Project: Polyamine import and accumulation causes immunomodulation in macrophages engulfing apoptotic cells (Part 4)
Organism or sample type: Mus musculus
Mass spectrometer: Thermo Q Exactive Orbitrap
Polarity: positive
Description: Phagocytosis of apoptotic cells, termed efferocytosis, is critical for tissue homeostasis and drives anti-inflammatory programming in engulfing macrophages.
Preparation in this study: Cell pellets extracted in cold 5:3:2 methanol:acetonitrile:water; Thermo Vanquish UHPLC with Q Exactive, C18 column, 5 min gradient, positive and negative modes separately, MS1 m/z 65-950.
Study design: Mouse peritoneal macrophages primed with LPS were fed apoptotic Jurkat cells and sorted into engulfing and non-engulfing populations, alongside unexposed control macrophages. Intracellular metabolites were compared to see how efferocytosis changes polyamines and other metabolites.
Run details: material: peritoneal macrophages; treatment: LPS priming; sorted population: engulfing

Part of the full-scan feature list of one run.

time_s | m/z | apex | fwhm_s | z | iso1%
228 | 108.523 | 1.1e6 | 3 | - | -
228 | 199.015 | 1.1e6 | 2 | - | -
228 | 131.022 | 1.1e6 | 5 | - | -
228 | 131.024 | 1.1e6 | 3 | - | -
228 | 113.036 | 1.0e6 | 3 | - | -
228 | 73.532 | 1.0e6 | 1 | - | -
228 | 202.509 | 8.2e5 | 3 | - | -
228 | 289.888 | 7.9e5 | 2 | - | -
228 | 235.459 | 7.8e5 | 1 | - | -
228 | 129.525 | 7.6e5 | 3 | - | -
228 | 91.028 | 7.4e5 | 3 | - | -
228 | 234.040 | 6.8e5 | 3 | - | -
228 | 193.999 | 6.6e5 | 4 | - | -
228 | 207.501 | 6.5e5 | 4 | - | -
228 | 192.022 | 6.0e5 | 5 | - | -
228 | 216.981 | 4.7e5 | 4 | - | -
228 | 151.980 | 3.5e5 | 2 | - | -
228 | 193.006 | 1.5e6 | 2 | - | -
228 | 119.014 | 1.5e6 | 5 | - | -
228 | 193.504 | 1.4e6 | 2 | - | -
228 | 313.928 | 1.3e6 | 2 | - | -
228 | 196.993 | 1.2e6 | 4 | - | -
228 | 124.956 | 1.1e6 | 2 | - | -
228 | 320.885 | 1.1e6 | 2 | - | -
228 | 171.005 | 1.0e6 | 2 | - | -
228 | 70.013 | 1.0e6 | 2 | - | -
228 | 164.067 | 9.2e5 | 2 | - | -
228 | 154.486 | 9.0e5 | 3 | - | -
228 | 123.545 | 9.0e5 | 2 | - | -
228 | 117.024 | 8.6e5 | 2 | - | -
228 | 167.505 | 8.5e5 | 2 | - | -
228 | 327.917 | 7.5e5 | 1 | - | -
228 | 113.516 | 7.2e5 | 2 | - | -
228 | 191.014 | 7.0e5 | 2 | - | -
228 | 82.538 | 6.2e5 | 2 | - | -
228 | 96.515 | 6.1e5 | 3 | - | -
228 | 524.370 | 4.9e5 | 6 | - | -
228 | 104.532 | 4.6e5 | 3 | - | -
228 | 84.960 | 3.1e5 | 5 | - | -
228 | 137.000 | 1.1e6 | 2 | - | -
228 | 326.919 | 1.0e6 | 2 | - | -
228 | 154.967 | 9.7e5 | 4 | - | -
228 | 99.011 | 8.9e5 | 2 | - | -
228 | 310.161 | 8.5e5 | 3 | - | -
228 | 106.029 | 7.4e5 | 2 | - | -
228 | 119.523 | 6.2e5 | 3 | - | -
228 | 234.459 | 5.9e5 | 2 | - | -
228 | 221.993 | 5.6e5 | 7 | - | -
228 | 174.494 | 5.3e5 | 3 | - | -
228 | 220.462 | 5.2e5 | 2 | - | -
228 | 103.532 | 4.8e5 | 2 | - | -
229 | 84.058 | 1.6e6 | 13 | - | -
229 | 137.987 | 1.5e6 | 3 | - | -
229 | 99.013 | 1.5e6 | 3 | - | -
229 | 183.985 | 1.4e6 | 2 | - | -
229 | 129.536 | 1.4e6 | 3 | - | -
229 | 115.016 | 1.3e6 | 4 | - | -
229 | 90.006 | 1.1e6 | 3 | - | -
229 | 222.016 | 1.1e6 | 2 | - | -
229 | 203.021 | 9.5e5 | 2 | - | -
229 | 154.983 | 9.1e5 | 2 | - | -
229 | 153.011 | 8.8e5 | 3 | - | -
229 | 189.489 | 8.7e5 | 2 | - | -
229 | 128.951 | 7.9e5 | 3 | - | -
229 | 399.763 | 6.8e5 | 2 | - | -
229 | 170.985 | 6.0e5 | 3 | - | -
229 | 179.014 | 5.2e5 | 3 | - | -
229 | 194.021 | 1.5e6 | 3 | - | -
229 | 197.020 | 1.5e6 | 3 | - | -
229 | 224.987 | 9.5e5 | 6 | - | -
229 | 154.983 | 9.2e5 | 7 | - | -
229 | 139.963 | 8.0e5 | 2 | - | -
229 | 96.961 | 7.9e5 | 3 | - | -
229 | 87.510 | 7.0e5 | 4 | - | -
229 | 89.002 | 6.2e5 | 3 | - | -
229 | 129.959 | 5.6e5 | 2 | - | -
229 | 111.985 | 4.4e5 | 3 | - | -
229 | 120.015 | 4.2e5 | 4 | - | -
229 | 131.031 | 3.4e5 | 3 | - | -
229 | 140.021 | 8.4e5 | 6 | - | -
229 | 108.525 | 6.4e5 | 5 | - | -
229 | 242.022 | 6.2e5 | 3 | - | -
229 | 302.913 | 5.8e5 | 2 | - | -
229 | 159.969 | 5.8e5 | 2 | - | -
229 | 112.023 | 5.8e5 | 1 | - | -
229 | 103.508 | 5.3e5 | 3 | - | -
229 | 341.923 | 4.2e5 | 3 | - | -
229 | 276.026 | 2.5e5 | 7 | - | -
230 | 82.023 | 1.1e6 | 2 | - | -
230 | 211.987 | 9.2e5 | 3 | - | -
230 | 116.015 | 9.1e5 | 3 | - | -
230 | 214.986 | 7.6e5 | 3 | - | -
230 | 195.020 | 6.7e5 | 19 | - | -
230 | 192.976 | 5.4e5 | 9 | - | -
230 | 212.986 | 4.3e5 | 6 | - | -
230 | 194.975 | 3.2e5 | 9 | - | -
230 | 481.981 | 1.0e6 | 2 | - | -
230 | 486.959 | 9.4e5 | 3 | - | -
230 | 241.883 | 1.1e6 | 10 | - | -
230 | 150.996 | 6.4e5 | 10 | - | -
230 | 354.931 | 5.0e5 | 2 | - | -
230 | 107.026 | 4.4e5 | 2 | - | -
230 | 295.941 | 3.6e5 | 10 | - | -
230 | 326.937 | 3.0e5 | 7 | - | -
230 | 327.932 | 3.0e5 | 4 | - | -
230 | 302.305 | 3.0e5 | 3 | - | -
230 | 285.909 | 2.6e5 | 7 | - | -
230 | 315.883 | 2.0e5 | 3 | - | -
231 | 195.122 | 2.6e5 | 11 | - | -
231 | 347.012 | 5.9e5 | 4 | - | -
231 | 95.061 | 2.2e5 | 9 | - | -
231 | 290.939 | 1.8e5 | 5 | - | -
232 | 307.964 | 5.3e5 | 7 | - | -
232 | 69.046 | 4.1e5 | 14 | - | -
232 | 238.942 | 3.5e5 | 6 | - | -
232 | 295.918 | 2.8e5 | 5 | - | -
232 | 344.013 | 2.7e5 | 4 | - | -
232 | 159.983 | 2.4e5 | 5 | - | -
232 | 225.911 | 2.1e5 | 5 | - | -
232 | 235.972 | 1.4e5 | 2 | - | -
232 | 173.030 | 7.9e5 | 14 | - | -
232 | 279.969 | 4.9e5 | 6 | - | -
232 | 249.913 | 4.5e5 | 6 | - | -
232 | 127.544 | 4.3e5 | 8 | - | -
232 | 354.840 | 3.6e5 | 6 | - | -
232 | 367.990 | 2.1e5 | 4 | - | -
232 | 218.984 | 2.0e5 | 5 | - | -
232 | 82.538 | 1.9e5 | 3 | - | -
232 | 102.031 | 5.6e5 | 7 | - | -
232 | 87.056 | 2.0e5 | 9 | - | -
233 | 98.985 | 6.1e5 | 9 | - | -
233 | 140.011 | 5.1e5 | 8 | - | -
233 | 281.913 | 4.2e5 | 8 | - | -
233 | 169.088 | 3.4e5 | 5 | - | -
233 | 123.551 | 1.9e5 | 2 | - | -
233 | 128.107 | 1.9e5 | 3 | - | -
233 | 79.019 | 1.8e5 | 4 | - | -
233 | 102.038 | 5.1e5 | 3 | - | -
233 | 224.992 | 2.5e5 | 3 | - | -
233 | 111.025 | 2.3e5 | 3 | - | -
233 | 196.997 | 1.5e5 | 3 | - | -
233 | 242.883 | 1.4e5 | 3 | - | -
234 | 126.078 | 1.2e5 | 3 | - | -
234 | 98.097 | 9.7e4 | 2 | - | -
234 | 113.518 | 6.0e5 | 6 | - | -
234 | 191.978 | 1.4e5 | 6 | - | -
234 | 194.096 | 3.7e5 | 8 | - | -
234 | 210.127 | 2.0e5 | 4 | - | -
234 | 329.029 | 2.0e5 | 3 | - | -
235 | 107.031 | 5.5e5 | 11 | - | -
235 | 79.022 | 1.7e5 | 9 | - | -
235 | 80.050 | 1.3e5 | 4 | - | -
235 | 91.505 | 1.0e6 | 4 | - | -
235 | 229.026 | 1.5e5 | 3 | - | -
235 | 227.009 | 1.4e5 | 2 | - | -
235 | 110.008 | 4.2e5 | 2 | - | -
235 | 115.123 | 3.6e5 | 8 | - | -
235 | 211.135 | 2.9e5 | 6 | - | -
235 | 123.551 | 1.3e5 | 2 | - | -
235 | 235.000 | 1.3e5 | 4 | - | -
236 | 145.035 | 8.1e5 | 37 | - | -
236 | 254.915 | 6.4e5 | 10 | - | -
236 | 189.979 | 3.4e5 | 14 | - | -
236 | 122.071 | 2.1e5 | 27 | - | -
236 | 461.813 | 2.1e5 | 11 | - | -
236 | 83.068 | 1.8e5 | 4 | - | -
236 | 313.907 | 1.6e5 | 5 | - | -
236 | 234.169 | 1.4e5 | 2 | - | -
236 | 166.986 | 1.3e5 | 4 | - | -
236 | 170.469 | 2.8e5 | 4 | - | -
236 | 144.077 | 2.4e5 | 20 | - | -
236 | 109.026 | 1.9e5 | 2 | - | -
236 | 94.504 | 1.5e5 | 2 | - | -
236 | 102.038 | 3.0e5 | 3 | - | -
236 | 69.495 | 1.6e5 | 2 | - | -
237 | 97.969 | 1.1e6 | 4 | - | -
237 | 110.009 | 4.4e5 | 8 | - | -
237 | 209.119 | 2.2e5 | 7 | - | -
237 | 147.983 | 1.6e5 | 2 | - | -
237 | 718.856 | 1.8e5 | 2 | - | -
237 | 195.024 | 1.3e5 | 3 | - | -
237 | 138.495 | 5.0e5 | 18 | - | -
237 | 133.520 | 2.5e5 | 16 | - | -
238 | 89.010 | 7.3e5 | 1 | - | -
238 | 163.491 | 2.1e5 | 3 | - | -
238 | 178.949 | 1.3e5 | 2 | - | -
238 | 117.028 | 1.2e6 | 8 | - | -
238 | 222.016 | 6.8e5 | 10 | - | -
238 | 308.857 | 5.0e5 | 6 | - | -
238 | 199.029 | 4.2e5 | 16 | - | -
238 | 131.031 | 3.4e5 | 8 | - | -
238 | 133.927 | 3.1e5 | 10 | - | -
238 | 109.026 | 2.5e5 | 5 | - | -
238 | 87.005 | 2.3e5 | 2 | - | -
238 | 270.886 | 2.1e5 | 3 | - | -
238 | 196.997 | 2.1e5 | 4 | - | -
238 | 194.021 | 1.6e6 | 10 | - | -
238 | 131.929 | 9.7e5 | 10 | - | -
238 | 170.961 | 8.7e5 | 16 | - | -
238 | 211.987 | 8.5e5 | 11 | - | -
238 | 326.919 | 8.4e5 | 14 | - | -
238 | 120.015 | 7.7e5 | 14 | - | -
238 | 157.006 | 6.9e5 | 11 | - | -
238 | 320.883 | 6.5e5 | 6 | - | -
238 | 137.000 | 5.7e5 | 10 | - | -
238 | 119.523 | 5.5e5 | 14 | - | -
238 | 242.022 | 5.1e5 | 5 | - | -
238 | 313.928 | 5.1e5 | 15 | - | -
238 | 133.033 | 4.8e5 | 8 | - | -
238 | 291.998 | 4.1e5 | 12 | - | -
238 | 310.854 | 3.7e5 | 5 | - | -
238 | 181.993 | 3.6e5 | 5 | - | -
238 | 171.959 | 3.5e5 | 9 | - | -
238 | 129.959 | 3.4e5 | 12 | - | -
238 | 193.989 | 3.3e5 | 31 | - | -
238 | 396.902 | 3.1e5 | 10 | - | -
238 | 316.890 | 2.6e5 | 5 | - | -
238 | 67.996 | 2.6e5 | 9 | - | -
238 | 171.034 | 2.6e5 | 17 | - | -
238 | 103.956 | 2.6e5 | 12 | - | -
238 | 152.082 | 2.2e5 | 6 | - | -
238 | 231.993 | 1.9e5 | 5 | - | -
238 | 117.530 | 1.8e5 | 3 | - | -
238 | 349.017 | 1.6e5 | 4 | - | -
238 | 197.013 | 1.6e5 | 8 | - | -
238 | 249.938 | 1.4e5 | 6 | - | -
239 | 110.026 | 9.4e5 | 7 | - | -
239 | 136.021 | 3.9e5 | 20 | - | -
239 | 194.117 | 3.1e5 | 14 | - | -
239 | 241.001 | 2.1e5 | 12 | - | -
239 | 112.956 | 1.6e5 | 6 | - | -
239 | 111.023 | 1.3e6 | 11 | - | -
239 | 91.505 | 9.3e5 | 1 | - | -
239 | 183.982 | 3.5e5 | 5 | - | -
239 | 400.844 | 2.0e5 | 11 | - | -
239 | 105.954 | 1.3e5 | 3 | - | -
239 | 99.514 | 3.0e5 | 4 | - | -
239 | 89.002 | 2.9e5 | 8 | - | -
239 | 183.985 | 9.2e5 | 15 | - | -
239 | 173.956 | 3.1e5 | 8 | - | -
239 | 319.888 | 2.6e5 | 7 | - | -
239 | 175.992 | 2.5e5 | 10 | - | -
239 | 167.990 | 1.6e5 | 2 | - | -
240 | 154.983 | 1.4e6 | 6 | - | -
240 | 72.938 | 7.0e5 | 3 | - | -
240 | 225.015 | 6.8e5 | 13 | - | -
240 | 327.917 | 4.5e5 | 13 | - | -
240 | 190.966 | 3.6e5 | 30 | - | -
240 | 145.985 | 3.3e5 | 16 | - | -
240 | 114.519 | 2.1e5 | 3 | - | -
240 | 89.060 | 1.7e5 | 3 | - | -
240 | 101.035 | 1.6e5 | 12 | - | -
240 | 134.530 | 1.6e5 | 3 | - | -
240 | 124.039 | 1.3e5 | 4 | - | -
240 | 125.025 | 2.1e5 | 7 | - | -
240 | 91.505 | 8.1e5 | 10 | - | -
240 | 110.014 | 7.6e5 | 6 | - | -
240 | 110.028 | 5.6e5 | 11 | - | -
240 | 112.021 | 3.0e5 | 8 | - | -
240 | 305.898 | 2.2e5 | 4 | - | -
240 | 125.090 | 1.8e5 | 5 | - | -
241 | 119.026 | 1.3e6 | 14 | - | -
241 | 154.979 | 3.9e5 | 6 | - | -
241 | 136.530 | 2.4e5 | 8 | - | -
241 | 155.002 | 2.3e5 | 10 | - | -
241 | 158.993 | 2.2e5 | 11 | - | -
241 | 98.962 | 2.1e5 | 11 | - | -
241 | 150.056 | 1.9e5 | 3 | - | -
241 | 164.136 | 1.8e5 | 7 | - | -
241 | 136.032 | 1.8e5 | 3 | - | -
241 | 220.462 | 1.7e5 | 2 | - | -
241 | 112.023 | 1.3e5 | 2 | - | -
241 | 89.010 | 9.3e5 | 2 | - | -
241 | 89.003 | 2.4e5 | 2 | - | -
241 | 184.485 | 2.2e5 | 26 | - | -
241 | 395.794 | 1.9e5 | 9 | - | -
241 | 199.975 | 4.9e5 | 10 | - | -
241 | 234.459 | 2.7e5 | 7 | - | -
241 | 119.517 | 2.5e5 | 15 | - | -
241 | 225.007 | 1.5e5 | 4 | - | -
241 | 159.988 | 1.4e5 | 4 | - | -
241 | 130.050 | 1.2e5 | 3 | - | -
242 | 213.946 | 2.3e5 | 10 | - | -
242 | 229.027 | 1.6e5 | 3 | - | -
242 | 154.984 | 1.0e6 | 22 | - | -
242 | 165.994 | 2.1e5 | 7 | - | -
242 | 210.127 | 1.8e5 | 5 | - | -
242 | 286.891 | 1.5e5 | 3 | - | -
242 | 209.042 | 1.3e5 | 3 | - | -
242 | 154.983 | 1.4e6 | 10 | - | -
242 | 182.977 | 8.6e5 | 6 | - | -
242 | 96.961 | 6.5e5 | 8 | - | -
242 | 183.982 | 3.4e5 | 5 | - | -
242 | 141.952 | 2.4e5 | 14 | - | -
242 | 69.994 | 2.3e5 | 3 | - | -
242 | 144.102 | 1.7e5 | 3 | - | -
242 | 354.931 | 1.7e5 | 3 | - | -
243 | 154.995 | 1.5e6 | 10 | - | -
243 | 155.987 | 1.1e6 | 22 | - | -
243 | 182.991 | 7.8e5 | 10 | - | -
243 | 250.972 | 4.4e5 | 14 | - | -
243 | 127.023 | 3.8e5 | 17 | - | -
243 | 246.861 | 1.9e5 | 9 | - | -
243 | 111.016 | 1.9e5 | 5 | - | -
243 | 91.009 | 1.6e5 | 5 | - | -
243 | 147.983 | 1.3e5 | 4 | - | -
243 | 330.915 | 5.5e5 | 14 | - | -
243 | 89.003 | 1.8e5 | 6 | - | -
243 | 115.076 | 1.7e5 | 3 | - | -
243 | 89.071 | 1.4e5 | 3 | - | -
244 | 188.000 | 9.2e5 | 34 | - | -
244 | 109.076 | 1.8e5 | 7 | - | -
244 | 97.969 | 1.2e6 | 21 | - | -
244 | 234.956 | 1.1e6 | 25 | - | -
244 | 72.938 | 6.8e5 | 11 | - | -
244 | 329.917 | 6.5e5 | 13 | - | -
244 | 184.989 | 3.9e5 | 14 | - | -
244 | 188.512 | 3.7e5 | 14 | - | -
244 | 164.979 | 3.2e5 | 22 | - | -
244 | 113.959 | 3.0e5 | 3 | - | -
244 | 332.910 | 2.4e5 | 8 | - | -
244 | 108.015 | 1.8e5 | 5 | - | -
244 | 333.930 | 1.7e5 | 2 | - | -
244 | 208.971 | 1.6e5 | 3 | - | -
244 | 110.033 | 3.9e5 | 5 | - | -
244 | 115.519 | 3.0e5 | 10 | - | -
244 | 102.067 | 2.7e5 | 17 | - | -
244 | 140.528 | 2.6e5 | 14 | - | -
244 | 223.014 | 2.5e5 | 13 | - | -
244 | 195.122 | 1.8e5 | 3 | - | -
244 | 212.011 | 1.3e6 | 23 | - | -
244 | 147.970 | 1.2e6 | 8 | - | -
244 | 182.977 | 8.1e5 | 8 | - | -
244 | 300.920 | 5.0e5 | 20 | - | -
244 | 185.492 | 3.5e5 | 14 | - | -
244 | 197.000 | 3.2e5 | 25 | - | -
244 | 359.818 | 2.9e5 | 13 | - | -
244 | 199.996 | 2.5e5 | 9 | - | -
244 | 113.959 | 2.5e5 | 5 | - | -
244 | 355.875 | 2.2e5 | 13 | - | -
244 | 234.005 | 1.9e5 | 2 | - | -
244 | 142.123 | 1.9e5 | 4 | - | -
244 | 139.123 | 1.6e5 | 3 | - | -
244 | 136.024 | 1.3e5 | 4 | - | -
245 | 112.520 | 9.2e5 | 6 | - | -
245 | 161.494 | 7.3e5 | 11 | - | -
245 | 190.993 | 5.0e5 | 15 | - | -
245 | 211.016 | 4.4e5 | 12 | - | -
245 | 225.986 | 4.1e5 | 10 | - | -
245 | 211.003 | 3.4e5 | 10 | - | -
245 | 155.000 | 3.4e5 | 12 | - | -
245 | 449.813 | 2.2e5 | 13 | - | -
245 | 199.000 | 2.2e5 | 23 | - | -
245 | 114.519 | 1.8e5 | 7 | - | -
245 | 297.916 | 1.7e5 | 9 | - | -
245 | 142.967 | 1.6e5 | 8 | - | -
245 | 150.056 | 2.1e5 | 3 | - | -
246 | 70.013 | 2.1e5 | 2 | - | -
246 | 89.071 | 1.2e5 | 3 | - | -
246 | 228.986 | 3.4e5 | 9 | - | -
246 | 209.946 | 3.2e5 | 29 | - | -
246 | 112.956 | 2.6e5 | 17 | - | -
246 | 235.972 | 2.3e5 | 9 | - | -
246 | 139.998 | 2.2e5 | 3 | - | -
246 | 306.891 | 1.8e5 | 5 | - | -
246 | 218.983 | 1.7e5 | 2 | - | -
246 | 271.893 | 1.5e5 | 2 | - | -
246 | 332.885 | 1.3e5 | 4 | - | -
246 | 481.980 | 1.2e5 | 2 | - | -
247 | 303.883 | 6.4e5 | 14 | - | -
247 | 201.983 | 3.2e5 | 9 | - | -
247 | 332.910 | 1.4e5 | 3 | - | -
247 | 202.016 | 1.3e5 | 3 | - | -
247 | 153.011 | 1.1e6 | 13 | - | -
247 | 96.961 | 7.2e5 | 18 | - | -
247 | 242.998 | 5.1e5 | 12 | - | -
247 | 170.980 | 4.1e5 | 14 | - | -
247 | 258.885 | 4.1e5 | 13 | - | -
247 | 172.996 | 3.6e5 | 4 | - | -
247 | 296.859 | 2.8e5 | 17 | - | -
247 | 167.486 | 2.2e5 | 9 | - | -
247 | 267.042 | 1.9e5 | 20 | - | -
247 | 217.954 | 1.9e5 | 6 | - | -
247 | 351.012 | 3.6e5 | 14 | - | -
248 | 156.976 | 4.3e5 | 12 | - | -
248 | 245.993 | 3.1e5 | 9 | - | -
248 | 183.982 | 3.0e5 | 12 | - | -
248 | 136.531 | 2.3e5 | 5 | - | -
248 | 139.123 | 2.0e5 | 22 | - | -
248 | 332.922 | 1.8e5 | 6 | - | -
248 | 247.467 | 1.5e5 | 2 | - | -
248 | 155.003 | 1.3e5 | 3 | - | -
248 | 90.507 | 1.6e6 | 3 | - | -
248 | 277.965 | 3.2e5 | 11 | - | -
248 | 94.066 | 2.9e5 | 27 | - | -
248 | 214.003 | 2.3e5 | 15 | - | -
248 | 274.901 | 2.1e5 | 16 | - | -
249 | 299.912 | 1.1e6 | 12 | - | -
249 | 115.964 | 1.1e6 | 2 | - | -
249 | 217.998 | 1.1e6 | 12 | - | -
